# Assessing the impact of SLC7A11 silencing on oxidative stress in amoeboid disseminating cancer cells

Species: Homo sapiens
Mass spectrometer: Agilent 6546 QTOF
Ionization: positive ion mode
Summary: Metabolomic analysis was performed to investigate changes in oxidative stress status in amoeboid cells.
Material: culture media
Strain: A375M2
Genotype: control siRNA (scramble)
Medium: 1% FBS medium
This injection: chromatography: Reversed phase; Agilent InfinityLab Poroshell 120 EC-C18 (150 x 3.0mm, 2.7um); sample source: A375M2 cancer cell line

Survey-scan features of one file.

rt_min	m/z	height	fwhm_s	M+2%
11.18	295.149	5.8e3	15	-
11.19	589.002	1.0e4	13	-
11.19	232.026	6.5e3	11	-
11.19	764.961	5.9e3	12	-
11.21	257.087	2.5e4	11	-
11.21	397.076	1.7e4	11	-
11.21	879.234	1.5e4	4	-
11.21	523.033	1.5e4	12	-
11.21	229.131	1.4e4	12	-
11.21	749.181	1.4e4	9	20
11.21	742.984	1.3e4	12	-
11.21	273.052	1.3e4	12	-
11.21	551.056	1.2e4	6	-
11.21	349.077	1.1e4	11	-
11.21	573.038	1.0e4	12	-
11.21	157.095	1.0e4	12	-
11.21	213.098	9.8e3	11	-
11.21	185.069	9.3e3	11	-
11.21	1095.271	9.0e3	9	-
11.21	301.115	8.0e3	13	-
11.21	925.142	7.3e3	12	-
11.21	214.015	7.3e3	10	-
11.21	269.094	6.6e3	8	-
11.21	221.090	6.1e3	10	-
11.21	293.101	5.9e3	10	-
11.21	1082.294	5.6e3	8	-
11.21	765.147	5.5e3	7	-
11.21	437.065	5.4e3	10	-
11.23	128.059	3.9e4	12	12
11.23	220.041	3.6e4	12	-
11.23	391.068	3.5e4	11	-
11.23	194.079	3.1e4	12	-
11.23	919.128	2.6e4	10	21
11.23	203.080	2.6e4	12	-
11.23	235.073	2.4e4	12	-
11.23	743.166	2.2e4	11	27
11.23	307.108	2.1e4	13	-
11.23	202.030	2.1e4	12	-
11.23	218.046	1.7e4	12	-
11.23	162.090	1.7e4	12	-
11.23	192.046	1.6e4	11	-
11.23	318.139	1.6e4	6	-
11.23	230.139	1.4e4	11	-
11.23	137.077	1.3e4	11	-
11.23	143.062	1.3e4	10	-
11.23	216.061	1.3e4	11	-
11.23	311.158	1.3e4	11	-
11.23	551.051	1.2e4	13	-
11.23	176.092	1.2e4	13	-
11.23	699.178	1.1e4	10	-
11.23	234.110	1.1e4	11	-
11.23	313.125	8.9e3	11	-
11.23	903.154	8.8e3	10	-
11.23	289.098	8.7e3	14	-
11.23	329.060	8.5e3	10	-
11.23	156.046	7.9e3	11	-
11.23	273.019	7.1e3	9	-
11.23	1095.087	7.1e3	10	-
11.23	604.969	6.9e3	14	-
11.23	115.021	6.8e3	10	-
11.23	620.241	6.5e3	8	-
11.23	941.113	6.4e3	10	-
11.23	309.354	6.2e3	8	-
11.23	1082.554	5.9e3	8	-
11.23	317.092	5.9e3	11	-
11.23	1271.234	5.8e3	9	-
11.23	1271.218	5.7e3	8	-
11.23	163.005	5.7e3	9	-
11.23	780.929	5.5e3	11	-
11.23	393.071	5.5e3	9	-
11.24	145.077	2.1e4	12	-
11.24	199.082	1.8e4	13	-
11.24	174.021	1.7e4	12	-
11.24	265.115	1.6e4	12	-
11.24	304.209	1.5e4	4	-
11.24	139.085	1.5e4	10	-
11.24	606.253	1.3e4	6	-
11.24	239.077	1.1e4	11	-
11.24	276.140	8.7e3	11	-
11.24	655.192	6.5e3	8	-
11.24	941.101	5.7e3	10	-
11.24	454.160	5.7e3	7	-
11.26	176.068	1.8e4	12	-
11.26	178.084	1.6e4	11	-
11.26	136.082	1.1e4	12	-
11.26	120.079	9.8e3	11	-
11.26	257.125	7.4e3	10	-
11.26	158.056	6.3e3	10	-
11.26	1082.307	6.2e3	10	-
11.28	231.147	3.5e4	11	-
11.28	130.047	3.2e4	11	-
11.28	235.105	2.8e4	11	-
11.28	374.111	2.6e4	5	-
11.28	159.090	2.5e4	12	-
11.28	291.113	1.9e4	11	-
11.28	352.129	1.9e4	5	-
11.28	348.082	1.6e4	12	-
11.28	103.053	1.4e4	14	-
11.28	682.228	1.1e4	5	-
11.28	175.069	9.9e3	10	-
11.28	265.125	7.4e3	10	-
11.28	214.926	7.2e3	7	-
11.28	1013.308	6.3e3	8	-
11.28	111.025	5.4e3	8	-
11.29	104.052	2.8e4	11	-
11.29	112.020	2.7e4	11	-
11.29	292.097	2.6e4	11	-
11.29	194.061	2.2e4	11	-
11.29	111.091	2.0e4	11	-
11.29	113.106	1.1e4	12	-
11.29	147.025	9.7e3	10	-
11.29	117.065	9.1e3	13	-
11.29	191.092	6.1e3	10	-
11.29	126.036	5.8e3	8	-
11.31	102.036	1.8e4	12	-
11.31	142.031	1.5e4	12	-
11.31	137.040	1.4e4	11	-
11.31	172.041	1.2e4	11	-
11.31	115.039	1.1e4	12	-
11.31	116.032	1.0e4	11	-
11.31	392.071	7.6e3	11	-
11.31	1057.296	7.1e3	14	-
11.31	162.045	7.0e3	12	-
11.31	362.131	6.4e3	5	-
11.31	432.116	6.2e3	5	-
11.33	410.134	1.1e4	7	-
11.34	385.216	1.5e4	5	-
11.34	628.236	8.1e3	10	-
11.36	1053.302	7.9e3	5	-
11.38	170.058	3.1e4	5	-
11.38	142.063	3.1e4	4	-
11.38	199.069	1.9e4	3	-
11.38	855.999	6.7e3	5	-
11.58	352.123	4.0e4	5	-
11.58	132.079	3.1e4	6	-
11.58	103.053	3.0e4	6	-
11.58	130.064	2.7e4	6	-
11.58	146.058	2.7e4	6	-
11.58	158.082	2.5e4	6	-
11.58	144.079	1.8e4	6	-
11.58	146.095	1.5e4	6	-
11.58	104.048	1.5e4	6	-
11.58	126.053	1.4e4	6	-
11.58	117.056	1.3e4	5	-
11.58	313.112	1.1e4	4	-
11.58	107.048	1.0e4	5	-
11.58	143.071	9.9e3	5	-
11.58	129.068	8.2e3	4	-
11.58	115.053	8.2e3	4	-
11.58	172.074	8.1e3	4	-
11.58	170.058	6.6e3	4	-
11.58	192.100	6.6e3	4	-
11.59	263.136	7.1e3	5	-
11.74	243.084	2.0e4	4	-
11.93	176.969	7.9e3	21	-
11.98	353.218	6.2e3	4	-
12.06	117.055	2.9e4	6	-
12.06	129.068	2.9e4	7	-
12.06	172.073	2.5e4	6	-
12.06	107.047	2.1e4	6	-
12.06	335.095	2.1e4	5	-
12.06	203.114	1.7e4	6	-
12.06	105.043	1.6e4	5	-
12.06	217.130	1.4e4	5	-
12.06	263.135	1.4e4	6	-
12.06	192.099	1.1e4	5	-
12.06	505.036	1.1e4	6	-
12.06	131.047	1.1e4	6	-
12.06	104.055	1.1e4	5	-
12.06	102.045	1.0e4	5	-
12.06	144.078	1.0e4	5	-
12.06	603.231	9.2e3	4	-
12.06	130.071	8.3e3	5	-
12.06	105.068	7.5e3	5	-
12.06	329.081	6.0e3	4	-
12.19	331.204	8.0e3	9	-
12.21	700.166	2.3e4	11	-
12.28	198.950	7.4e3	41	-
12.34	196.904	1.5e4	23	-
12.34	399.194	1.2e4	4	-
12.34	118.919	8.3e3	30	-
12.44	367.232	1.3e4	4	-
12.44	1277.782	7.3e3	9	-
12.48	1022.329	7.7e3	10	-
12.49	1022.524	5.7e3	6	-
12.51	1136.040	6.0e3	5	-
12.53	274.088	8.8e3	20	-
12.59	657.223	1.7e4	21	-
12.66	1346.495	5.7e3	8	-
12.84	921.991	6.1e3	9	-
12.91	1252.588	7.6e3	7	-
12.91	1224.884	7.6e3	5	-
12.93	1222.760	2.8e4	7	-
12.93	1225.312	1.7e4	6	-
12.93	1247.314	1.6e4	6	-
12.93	1225.607	1.5e4	9	-
12.93	160.040	1.4e4	12	-
12.93	1247.600	1.4e4	7	-
12.93	1247.180	1.3e4	6	-
12.93	1074.267	1.2e4	9	-
